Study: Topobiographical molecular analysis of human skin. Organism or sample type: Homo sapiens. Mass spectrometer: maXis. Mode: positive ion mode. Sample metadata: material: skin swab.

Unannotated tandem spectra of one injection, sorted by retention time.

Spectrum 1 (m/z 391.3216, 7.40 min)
**Abundant (> 30 %)** 195.120	251.046
**Less abundant (10–30 %)** 133.083	177.109	196.124	252.049	295.264
**Low abundance (≤ 10 %)** 103.981	134.087	141.162	149.018	151.092	152.062	153.067	155.176	159.969	181.077	187.032	197.225	215.018	233.028	237.160	274.279	285.274	351.281	373.299	375.203	388.391

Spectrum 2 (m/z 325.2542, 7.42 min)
**Abundant (> 30 %)** 97.968	111.113	113.961	125.093	139.109	147.076	167.141	173.894	187.168	193.153	208.172	210.156	219.130	249.219	253.263	281.201	285.272	287.025	303.290	309.036	317.049

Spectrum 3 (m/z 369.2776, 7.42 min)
**Abundant (> 30 %)** 97.053	105.078	113.071	123.113	125.131	141.163	145.095	150.913	151.106	152.014	183.172	201.176	211.028	219.030	237.059	243.059	253.193	273.272	274.284	290.303	311.199	325.261	326.262	333.277	367.142	367.190	367.280	367.336

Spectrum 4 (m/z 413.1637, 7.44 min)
**Abundant (> 30 %)** 273.025	274.028
**Less abundant (10–30 %)** 215.178	221.985	292.044	395.365	411.356
**Low abundance (≤ 10 %)** 116.050	131.080	147.112	151.142	163.148	172.118	219.098	227.131	227.826	263.202	291.032	295.261	313.269	343.223	352.220	359.293	365.127	369.257	394.343	410.417	411.318

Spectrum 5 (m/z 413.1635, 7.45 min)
**Abundant (> 30 %)** 273.027
**Less abundant (10–30 %)** 252.043	274.032	393.350	411.176
**Low abundance (≤ 10 %)** 111.040	121.100	137.133	142.071	143.077	148.120	149.128	153.050	157.100	169.103	173.124	223.217	230.056	231.007	235.971	245.097	286.157	291.039	295.259	314.052	338.199	347.110	395.006

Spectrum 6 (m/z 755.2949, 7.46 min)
**Abundant (> 30 %)** 365.135
**Less abundant (10–30 %)** 366.137	413.182
**Low abundance (≤ 10 %)** 133.105	159.130	164.080	238.159	251.041	251.236	252.046	273.030	285.206	290.305	337.102	344.163	367.140	397.091	397.242	414.186	439.309	441.353	441.391	462.091	471.260	588.323	627.251	672.504	751.464

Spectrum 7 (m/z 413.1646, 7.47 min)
**Abundant (> 30 %)** 273.028
**Less abundant (10–30 %)** 252.047	291.043	393.345	396.374	411.170
**Low abundance (≤ 10 %)** 105.072	107.073	133.082	141.983	143.051	145.115	163.102	165.161	177.086	181.189	189.162	233.233	251.048	253.049	274.030	275.037	308.718	331.264	347.103	357.092	394.405	411.329

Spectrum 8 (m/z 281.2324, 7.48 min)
**Abundant (> 30 %)** 135.116	163.146	175.149	179.141	245.226	263.233
**Less abundant (10–30 %)** 95.084	97.101	109.099	111.115	119.083	121.100	123.117	133.100	137.095	137.129	141.125	147.115	149.021	149.130	151.112	161.129	165.127	193.157	203.175	221.225	246.230	264.237

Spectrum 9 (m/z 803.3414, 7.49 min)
**Abundant (> 30 %)** 413.183	414.187
**Less abundant (10–30 %)** 251.045	283.263
**Low abundance (≤ 10 %)** 105.084	110.026	111.046	199.134	220.817	252.049	253.058	254.077	273.020	284.271	311.213	321.097	365.136	391.204	392.199	415.186	417.290	431.183	432.201	454.215	516.596	532.409	594.574	801.566

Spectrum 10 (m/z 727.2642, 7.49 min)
**Abundant (> 30 %)** 337.103
**Less abundant (10–30 %)** 337.233	338.106
**Low abundance (≤ 10 %)** 137.054	173.017	177.086	215.018	218.125	251.045	252.045	273.030	293.212	295.152	299.957	335.222	337.171	338.235	339.106	339.246	365.126	391.197	392.199	393.201	399.230	413.183	445.287	560.271	687.367

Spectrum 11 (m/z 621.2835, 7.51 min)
**Abundant (> 30 %)** 105.034	111.045	127.006	177.089	206.084	214.033	217.046	231.115	233.078	234.077	253.187	309.190	309.283	317.088	365.148	377.197	378.201	379.194	386.235	399.180	417.182	418.199	448.229	512.276	557.384	585.601	618.479
**Less abundant (10–30 %)** 106.038

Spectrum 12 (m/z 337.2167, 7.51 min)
**Abundant (> 30 %)** 111.078	142.082	239.059	251.138	254.168	255.228	319.017	320.254	335.210	335.264

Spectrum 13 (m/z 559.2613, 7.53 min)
**Abundant (> 30 %)** 142.935	265.137	283.153	283.198	301.161	309.271	425.324	439.345	440.342	455.330	479.330	480.415
**Less abundant (10–30 %)** 129.060	133.089	151.113	195.057	226.176	227.125	243.117	263.231	313.271	347.252	391.279	477.087	492.350	539.388	556.387	557.409

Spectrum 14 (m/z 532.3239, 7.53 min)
**Abundant (> 30 %)** 435.367	452.394
**Less abundant (10–30 %)** 141.112	309.278	436.370	453.397
**Low abundance (≤ 10 %)** 111.080	121.099	133.082	185.123	218.930	219.133	239.144	249.157	256.122	273.259	297.222	310.279	314.287	329.213	337.110	371.259	373.326	515.409	529.331	529.361	529.436	530.348

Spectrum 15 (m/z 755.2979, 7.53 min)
**Abundant (> 30 %)** 365.134	366.137
**Less abundant (10–30 %)** 413.186
**Low abundance (≤ 10 %)** 105.042	133.087	141.992	155.096	157.098	175.147	205.020	233.120	243.095	251.042	272.209	283.262	293.225	337.102	343.154	365.260	367.139	367.284	373.245	414.190	610.945	640.238	710.456	732.371	751.547

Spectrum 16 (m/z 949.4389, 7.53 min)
**Abundant (> 30 %)** 559.286	560.292
**Less abundant (10–30 %)** 439.341	561.283
**Low abundance (≤ 10 %)** 111.080	131.007	133.103	143.105	147.124	180.093	187.103	192.899	234.084	239.083	243.897	257.115	383.162	412.195	440.337	479.333	483.370	491.345	555.299	559.390	561.436	637.309	946.449	947.605

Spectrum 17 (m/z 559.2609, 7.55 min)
**Abundant (> 30 %)** 110.066	123.038	142.940	160.949	177.088	179.001	203.135	213.167	231.133	239.241	243.180	245.150	249.144	254.137	282.285	283.261	295.195	310.288	327.137	410.365	455.328	456.334	479.397	496.988	507.298	526.375	556.380	557.385

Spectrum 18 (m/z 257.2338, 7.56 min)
**Abundant (> 30 %)** 101.055	103.072	111.114	117.088	121.100	123.116	125.095	149.130	163.074	205.172	215.195	237.220	239.127
**Less abundant (10–30 %)** 105.031	107.085	125.131	128.149	131.103	139.113	139.147	141.063	145.120	159.135	164.084	171.138	181.026	201.189	235.891

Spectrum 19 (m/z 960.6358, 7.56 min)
**Abundant (> 30 %)** 309.277	310.280
**Less abundant (10–30 %)** 603.318
**Low abundance (≤ 10 %)** 107.084	109.096	121.099	122.105	123.038	129.965	133.085	133.105	173.090	199.133	305.140	311.278	330.145	345.163	365.245	377.269	481.348	497.355	511.853	559.278	568.489	633.309	647.411	751.939	777.409

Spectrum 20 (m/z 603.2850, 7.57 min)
**Abundant (> 30 %)** 239.084	337.097	365.136	366.142	440.317	483.359	499.357	500.366	523.353	601.374
**Less abundant (10–30 %)** 174.111	175.133	177.049	208.127	261.108	275.179	303.224	319.229	328.258	336.238	368.276	377.200	395.341	469.289	524.359	524.456	565.454	567.352

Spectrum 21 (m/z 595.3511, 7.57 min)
**Abundant (> 30 %)** 105.070	137.028	147.081	158.960	161.133	175.139	200.111	213.188	217.125	219.139	233.067	255.231	263.240	271.193	277.168	277.214	278.095	304.200	311.287	312.217	337.098	366.279	399.360	419.314	424.226	477.799	517.350	593.461

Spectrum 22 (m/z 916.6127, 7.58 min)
**Abundant (> 30 %)** 309.277	310.281
**Less abundant (10–30 %)** 603.313
**Low abundance (≤ 10 %)** 89.061	97.102	99.046	101.060	133.089	147.129	180.107	191.141	311.289	323.153	438.296	441.356	501.380	509.225	511.343	529.348	569.238	591.350	604.315	605.312	607.892	728.496	789.986	899.619	900.631

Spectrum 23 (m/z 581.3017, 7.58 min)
**Abundant (> 30 %)** 501.374	502.376
**Less abundant (10–30 %)** 480.396	503.377	504.371	579.384
**Low abundance (≤ 10 %)** 99.043	100.085	110.101	125.091	144.087	154.062	162.899	178.108	244.133	267.150	317.187	363.200	381.356	387.287	388.269	416.343	417.801	447.253	463.446	498.418	542.443	579.492

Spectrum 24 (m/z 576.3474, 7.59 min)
**Abundant (> 30 %)** 479.391	480.397	496.417
**Less abundant (10–30 %)** 261.110	283.152	337.100	338.107	365.131	413.369	497.419	498.426	501.385	521.397	539.395	574.388	574.482	576.347
**Low abundance (≤ 10 %)** 177.110	185.115	203.120	211.062	225.130	233.102	262.257	284.164	285.284	325.197	522.460

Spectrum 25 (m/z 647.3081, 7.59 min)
**Abundant (> 30 %)** 337.103	527.388
**Less abundant (10–30 %)** 105.033	107.085	112.086	117.068	142.936	144.044	149.059	233.172	258.124	261.108	265.098	283.115	283.245	307.200	315.122	338.119	352.299	353.161	365.125	375.168	389.253	483.359	528.394	532.386	596.437	645.448

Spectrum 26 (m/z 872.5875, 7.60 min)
**Abundant (> 30 %)** 309.278
**Less abundant (10–30 %)** 310.281	855.600
**Low abundance (≤ 10 %)** 96.957	117.091	121.100	133.086	162.131	177.112	177.168	191.114	221.142	227.134	307.260	311.285	315.115	340.279	363.177	365.139	430.358	457.254	490.046	529.341	529.404	534.338	705.917	856.610	857.605

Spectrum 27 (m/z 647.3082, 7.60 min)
**Abundant (> 30 %)** 337.104	527.390
**Less abundant (10–30 %)** 140.070	142.938	166.964	221.072	221.172	239.085	243.116	278.215	283.112	303.223	334.207	347.252	385.798	513.355	528.395	545.397	574.459	627.446	644.533	645.521
**Low abundance (≤ 10 %)** 147.117	183.215	227.130	279.164	331.173	366.145

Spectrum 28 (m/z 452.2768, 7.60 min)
**Abundant (> 30 %)** 177.089
**Less abundant (10–30 %)** 105.032	129.052	178.093	313.235
**Low abundance (≤ 10 %)** 95.085	106.037	111.042	123.042	125.131	128.120	129.071	135.080	160.974	163.077	167.000	188.007	191.023	201.108	241.070	253.057	258.191	305.255	315.264	327.283	413.184	431.356	435.259

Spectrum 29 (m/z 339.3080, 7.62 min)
**Abundant (> 30 %)** 337.103
**Less abundant (10–30 %)** 257.243
**Low abundance (≤ 10 %)** 111.084	123.117	125.131	135.114	139.149	149.130	152.016	155.091	163.148	167.139	177.162	191.182	196.182	209.186	239.236	258.247	261.222	275.257	279.270	298.217	303.301	304.309	321.314	322.310	331.216	337.269

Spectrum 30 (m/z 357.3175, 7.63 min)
**Abundant (> 30 %)** 105.032	163.074	321.313
**Less abundant (10–30 %)** 153.126	163.147	167.141	199.168	303.301	355.279
**Low abundance (≤ 10 %)** 107.086	109.099	110.012	121.099	125.094	125.132	157.118	164.071	171.136	181.156	186.152	191.178	195.172	227.189	231.968	239.234	322.313	341.288	342.305
